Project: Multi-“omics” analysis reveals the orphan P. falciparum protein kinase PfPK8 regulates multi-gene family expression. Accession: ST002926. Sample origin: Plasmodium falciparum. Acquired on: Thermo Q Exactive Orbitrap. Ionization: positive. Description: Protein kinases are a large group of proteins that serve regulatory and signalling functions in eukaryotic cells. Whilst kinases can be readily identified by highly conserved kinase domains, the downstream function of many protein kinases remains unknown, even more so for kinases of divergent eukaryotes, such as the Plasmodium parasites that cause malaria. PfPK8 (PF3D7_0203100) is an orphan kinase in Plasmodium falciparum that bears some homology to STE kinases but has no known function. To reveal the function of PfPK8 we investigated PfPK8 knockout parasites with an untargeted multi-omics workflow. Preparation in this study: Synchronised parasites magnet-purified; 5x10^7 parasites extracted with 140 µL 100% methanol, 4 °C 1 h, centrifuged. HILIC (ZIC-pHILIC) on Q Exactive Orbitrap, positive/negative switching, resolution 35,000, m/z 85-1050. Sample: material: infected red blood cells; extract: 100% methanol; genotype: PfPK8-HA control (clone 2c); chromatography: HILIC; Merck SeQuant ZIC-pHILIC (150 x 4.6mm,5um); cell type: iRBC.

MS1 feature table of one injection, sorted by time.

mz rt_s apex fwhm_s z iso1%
775.603 1741 1.3e5 25 - -
1031.806 1742 1.6e5 35 - -
130.966 1743 5.3e5 15 - -
165.066 1743 3.8e5 19 - -
132.965 1743 2.1e5 24 - -
232.128 1743 1.8e5 17 - -
1032.813 1745 1.2e5 47 - -
213.127 1746 1.3e5 17 - -
1005.790 1746 1.2e5 18 - -
215.129 1747 1.4e6 23 - -
231.124 1747 1.2e6 24 - -
122.060 1747 5.8e5 15 - -
258.134 1747 1.7e5 28 - -
146.081 1747 1.7e5 29 - -
121.072 1747 1.6e5 28 - -
413.291 1747 1.4e5 11 2 46
235.119 1753 2.5e5 19 - -
785.527 1753 2.1e5 50 - -
649.632 1753 1.2e5 27 - -
195.113 1753 1.2e5 17 - -
661.517 1754 2.4e5 83 - -
340.204 1754 1.8e5 8 - -
633.486 1755 1.4e5 57 - -
216.133 1757 1.7e5 20 - -
643.604 1757 1.4e5 61 - -
340.303 1758 2.5e5 14 - -
453.411 1758 1.4e5 16 - -
225.196 1778 2.0e5 37 - -
340.225 1779 2.0e5 26 - -
340.316 1783 1.4e5 18 - -
213.099 1789 2.3e5 95 - -
100.112 1789 1.2e5 18 - -
100.112 1796 1.2e5 12 - -
340.216 1798 2.9e5 12 - -
340.313 1798 1.6e5 9 - -
340.315 1841 1.4e5 19 - -
340.303 1865 2.7e5 13 - -
340.203 1872 1.6e5 15 - -
340.315 1883 1.4e5 17 - -
100.112 1883 1.2e5 19 - -
340.295 1901 1.3e5 12 - -
340.204 1913 1.7e5 14 - -
453.411 1913 1.6e5 8 - -
